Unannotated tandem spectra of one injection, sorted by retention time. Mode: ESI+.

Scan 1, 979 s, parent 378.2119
dominant, over 60%: 360.3218 361.2961. major, 25 to 60%: 99.1101 248.1955 157.1982 115.0147 359.2180 111.0600 141.1519 101.1001 113.1224 95.1121. minor, 5 to 25%: 155.1320 171.2149 231.2254 153.0934 320.2325 318.2671 343.2773 280.2023 142.1137 137.1692 235.2941 295.3272 195.1387 85.0560 321.3226 262.1898 174.1884 333.3309 336.3502 242.1288 125.1412 319.2018 369.9800 117.0552.

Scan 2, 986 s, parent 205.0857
dominant, over 60%: 149.0666. major, 25 to 60%: 187.1832. minor, 5 to 25%: 163.2043 177.1076 123.1167 145.0811 159.1400. trace, up to 5%: 119.1581.

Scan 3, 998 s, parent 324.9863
dominant, over 60%: 307.2772. major, 25 to 60%: 265.1126. minor, 5 to 25%: 137.0868 306.3768 123.1341 237.2259 289.2885 279.1630 267.2384 195.0773 179.2185 283.1510 111.0809 297.3204 264.2979 169.1646 251.2070 151.0385 141.0052 225.0642 209.1452 281.0844 165.1034 308.3632 293.1994. trace, up to 5%: 153.1792 224.1787 206.9801 221.2419 167.1599 261.1263.

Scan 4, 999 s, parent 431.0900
dominant, over 60%: 343.0158 361.0265. major, 25 to 60%: 149.0450 342.0188 360.0293 341.0182 359.0291. minor, 5 to 25%: 151.0417 431.0873 147.0658 150.0439 167.0556 326.9841 225.0432. trace, up to 5%: 325.9874 227.0399.

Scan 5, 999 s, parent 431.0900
dominant, over 60%: 343.0239. major, 25 to 60%: 342.0579 361.0364. minor, 5 to 25%: 341.0762 360.0498 359.0299. trace, up to 5%: 343.7202.

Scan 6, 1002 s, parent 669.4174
dominant, over 60%: 499.2404 555.3035. major, 25 to 60%: 500.2421 549.4866 556.3065 571.4745 611.3682. minor, 5 to 25%: 387.0928 123.0419 120.9662 278.9417 572.4822 274.9648 162.8479 283.7932 121.9277 195.9900 626.6255 523.8777 111.0013 181.2215.

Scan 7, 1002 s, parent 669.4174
dominant, over 60%: 611.3724 571.5778. minor, 5 to 25%: 651.4603 539.3196 549.5176 609.3843 544.5886 581.4766 545.5803 323.1222 367.1449 595.4749. trace, up to 5%: 465.1988 652.5376 267.1046 572.4188.

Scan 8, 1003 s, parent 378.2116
dominant, over 60%: 360.3167 361.2723 99.1223. major, 25 to 60%: 96.9724 113.1333 111.1015 157.1974 141.1504 248.1883 101.0508. minor, 5 to 25%: 123.1332 155.1878 318.3051 319.2282 125.1578 301.2177 139.1060 278.1989 142.0484 342.3741 230.9554 332.3895 350.2944 287.2759 187.2111 363.3543 343.1663 320.2581 341.6884 83.0745 109.1161 171.2126 143.1736 137.1112 178.8715 264.2630.

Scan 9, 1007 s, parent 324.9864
dominant, over 60%: 307.2154. major, 25 to 60%: 279.2297 265.1968. minor, 5 to 25%: 289.1763 267.1932 123.1397 195.1597 306.3544 211.1630 209.1171 137.0907 237.1433 207.1629 192.9787 251.2473 266.1803 181.1209 293.2800 283.0230 167.1096 249.2124 227.1116. trace, up to 5%: 155.1559 225.2645 179.2118 111.1058 151.0792.

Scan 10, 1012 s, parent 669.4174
dominant, over 60%: 571.6571 544.5735 611.4806. major, 25 to 60%: 545.5787 651.3757 549.6451. minor, 5 to 25%: 609.5641 283.3495 652.5556 581.5905 453.2969 307.1932 539.2872 543.5984 423.3844 425.2836 555.3935 237.1863 411.2734 351.3420 337.1277 481.7336 297.1987 295.3409 367.2194 427.3908 625.6028 537.3945 511.3651 523.9040 593.5558 327.3309 509.3283 591.6342 281.1590 365.1618.

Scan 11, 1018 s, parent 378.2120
dominant, over 60%: 360.3553. major, 25 to 60%: 99.1037 361.3277 157.1081 248.1655. minor, 5 to 25%: 317.9669 113.0022 115.0971 359.2988 141.1649 137.1174 142.1488 342.2633 95.1079 111.0046 343.3335 304.1316 171.2093 155.1513 290.3152 193.2153 231.1753 139.1508 175.1507 295.1875 179.1734 277.9802 289.3274 159.0455 334.2109 320.3421 263.2193 165.1332 169.1022. trace, up to 5%: 125.1185 127.1226.

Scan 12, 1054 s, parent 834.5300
dominant, over 60%: 649.5670. major, 25 to 60%: 747.5427. minor, 5 to 25%: 627.5916 207.9716 736.6284.

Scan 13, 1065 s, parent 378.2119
dominant, over 60%: 360.3536. major, 25 to 60%: 361.2438 97.1302 115.1257 157.1144 100.9780 248.1599 123.0590 318.3045 113.0503 359.4047. minor, 5 to 25%: 141.1516 343.2133 320.2778 155.1505 290.1100 262.1216 369.0455 195.1967 293.2602 295.2119 197.1614 125.0927 261.0611 231.2191 220.2189 171.1694 121.1643 151.0990 335.6677 139.1516 179.0842 278.2523 191.1635 211.1345 205.2200.

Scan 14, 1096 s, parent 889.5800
dominant, over 60%: 629.6273. major, 25 to 60%: 804.6713. minor, 5 to 25%: 758.8198 605.4028 829.7113 583.4097 871.9415 759.6706. trace, up to 5%: 757.6675 871.1940 704.7332.

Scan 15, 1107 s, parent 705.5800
dominant, over 60%: 184.0735. major, 25 to 60%: 185.0771. minor, 5 to 25%: 186.0778.

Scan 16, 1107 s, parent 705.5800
dominant, over 60%: 184.0959. major, 25 to 60%: 185.1174. minor, 5 to 25%: 687.6833 186.0929.

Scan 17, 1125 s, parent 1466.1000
dominant, over 60%: 733.6448 732.6693. major, 25 to 60%: 734.6010. minor, 5 to 25%: 747.6500 746.6497 916.7023. trace, up to 5%: 748.6439.

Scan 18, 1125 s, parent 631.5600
dominant, over 60%: 342.3297. minor, 5 to 25%: 343.2906 272.2661 271.2878.

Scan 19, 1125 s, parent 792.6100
dominant, over 60%: 734.6461. major, 25 to 60%: 733.6027. minor, 5 to 25%: 754.6335 609.5774 755.6924 732.7642 184.0944. trace, up to 5%: 651.6830.

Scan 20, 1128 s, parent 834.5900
dominant, over 60%: 184.0588. minor, 5 to 25%: 185.0577 649.6390 774.6768 747.6455 478.4340 186.0727 578.3419 577.4213 627.7562.

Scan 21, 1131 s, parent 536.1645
dominant, over 60%: 281.0517 299.0625. major, 25 to 60%: 415.0377 149.0452. minor, 5 to 25%: 344.9773 341.0186 221.0850 359.0293 223.0641 326.9667 147.0661 167.0558 239.0956. trace, up to 5%: 225.0437.

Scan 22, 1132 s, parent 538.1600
dominant, over 60%: 283.0487 149.0450 417.0356 281.0515 301.0594 299.0621. major, 25 to 60%: 282.0518 300.0626 346.9739 151.0417. minor, 5 to 25%: 416.0369 343.0162 221.0846 361.0267 328.9636 415.0366 223.0656 167.0556 147.0658 344.9767 150.0440 345.9772 341.0186 225.0590 342.0187 359.0303 239.0951 505.1070 326.9650 360.0299 222.0846 357.0683 169.0527. trace, up to 5%: 224.0634.

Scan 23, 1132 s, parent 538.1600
dominant, over 60%: 521.1804. major, 25 to 60%: 505.1801. minor, 5 to 25%: 520.3049 283.0981 281.0951 504.2468 282.0880. trace, up to 5%: 301.0585.

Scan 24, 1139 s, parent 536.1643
dominant, over 60%: 281.0515 299.0622. major, 25 to 60%: 149.0451 415.0373. minor, 5 to 25%: 344.9770 221.0847 341.0182 359.0290 223.0640 326.9663 147.0659 167.0556 239.0954. trace, up to 5%: 225.0433.

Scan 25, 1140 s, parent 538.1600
dominant, over 60%: 283.0486 417.0357 149.0450 301.0592 281.0515 299.0620. major, 25 to 60%: 282.0515 300.0621 151.0417 346.9738. minor, 5 to 25%: 343.0152 221.0848 361.0270 167.0554 416.0381 328.9631 344.9761 223.0652 147.0658 415.0363 150.0438 345.9766 359.0277 341.0175 505.1115 225.0492 360.0292 342.0176 239.0959. trace, up to 5%: 327.9643 326.9651 357.0673.

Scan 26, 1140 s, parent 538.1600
dominant, over 60%: 521.1932. major, 25 to 60%: 505.1519. minor, 5 to 25%: 283.0582 281.0630 520.3453 282.1151.

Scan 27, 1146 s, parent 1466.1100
dominant, over 60%: 733.6317 732.6619. major, 25 to 60%: 734.6261. minor, 5 to 25%: 747.6575 746.6354. trace, up to 5%: 916.7460 748.6553.

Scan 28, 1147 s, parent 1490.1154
dominant, over 60%: 758.7389 732.7007. major, 25 to 60%: 759.7347 733.6841. minor, 5 to 25%: 746.7371 772.6777 747.7098 773.7370 915.7960 1432.3849 941.7612.

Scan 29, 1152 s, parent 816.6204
dominant, over 60%: 631.6277. major, 25 to 60%: 758.7648 675.6030. minor, 5 to 25%: 630.7170 629.6118.

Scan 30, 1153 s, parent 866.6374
dominant, over 60%: 808.6838. major, 25 to 60%: 681.6736. minor, 5 to 25%: 781.6408 735.6987 354.9519. trace, up to 5%: 582.2313.

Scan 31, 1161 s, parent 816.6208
dominant, over 60%: 758.6621. major, 25 to 60%: 631.5526 675.6616. trace, up to 5%: 629.7408.

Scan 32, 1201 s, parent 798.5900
dominant, over 60%: 184.0687. minor, 5 to 25%: 185.0381 673.5852 674.5613 738.5662.

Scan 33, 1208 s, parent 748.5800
dominant, over 60%: 184.0693. minor, 5 to 25%: 185.0587 624.7028 623.6559 186.0430.

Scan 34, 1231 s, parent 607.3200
dominant, over 60%: 279.1151 280.1184 607.3231. minor, 5 to 25%: 223.0524 297.1257 298.1290 494.1946 281.1208 224.0556 344.0899 336.1812 550.2576 343.0865 241.0627 335.1782 362.1008 242.0662 361.0974 400.1528 418.1631 354.1917. trace, up to 5%: 493.1916 495.1959 399.1496 353.1879 225.0702.

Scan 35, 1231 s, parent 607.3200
dominant, over 60%: 279.1336 280.1396 550.3038 494.2431. major, 25 to 60%: 336.2355 241.0895 297.1404 298.1254 335.2537 223.0745. minor, 5 to 25%: 493.3076 242.1149 354.2072 343.1407 551.3184 344.1225 400.1969 438.1419 224.0386 495.2367 549.3268 353.1962 399.1658 281.1270 437.1797 159.0928 225.0674. trace, up to 5%: 337.2184 272.2998 430.2869 486.3549.

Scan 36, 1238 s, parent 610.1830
dominant, over 60%: 355.0709. major, 25 to 60%: 221.0850 285.0103. minor, 5 to 25%: 281.0518 299.0625 149.0453 400.9857 239.0955 415.0377 266.9997 418.9964. trace, up to 5%: 344.9774.

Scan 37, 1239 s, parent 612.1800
dominant, over 60%: 357.0681 355.0706 356.0712. major, 25 to 60%: 221.0847 285.0099 149.0451 287.0070 281.0516 286.0105 299.0621. minor, 5 to 25%: 402.9834 239.0953 266.9993 222.0851 223.0811 283.0490 301.0594 401.9854 282.0520 300.0625 417.0358 400.9849 420.9935 267.9996 268.9970 167.0555 151.0417 240.0958 150.0439 147.0658 344.9773 241.0917 416.0370 415.0372 419.9960 346.9752.

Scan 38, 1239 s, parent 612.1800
dominant, over 60%: 357.0473 355.1145 356.1124. minor, 5 to 25%: 579.1572 221.0948 373.0963. trace, up to 5%: 281.0653 371.0703 578.1721.

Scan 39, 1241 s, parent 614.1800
dominant, over 60%: 357.0684. major, 25 to 60%: 358.0684 359.0663 356.0712 287.0072 221.0847 223.0814 149.0451. minor, 5 to 25%: 355.0712 283.0488 285.0101 286.0101 301.0595 222.0854 402.9825 404.9804 151.0418 288.0065 239.0954 281.0519 300.0629 403.9818 268.9965 241.0914 419.0320 417.0341 299.0617 289.0047 302.0591 282.0532 240.0967 422.9911 420.9960 418.0359 284.0496 150.0443.

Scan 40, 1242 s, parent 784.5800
dominant, over 60%: 724.6411. minor, 5 to 25%: 725.4518 724.0229 600.6245.

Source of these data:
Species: Homo sapiens
Instrument: LTQ Orbitrap Velos
Time: 24 h
Extract: chloroform/methanol lipid phase (MPLEx)
Method: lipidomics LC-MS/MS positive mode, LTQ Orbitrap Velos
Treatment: Ebola virus infection
Material: hepatocarcinoma cell line cells
Data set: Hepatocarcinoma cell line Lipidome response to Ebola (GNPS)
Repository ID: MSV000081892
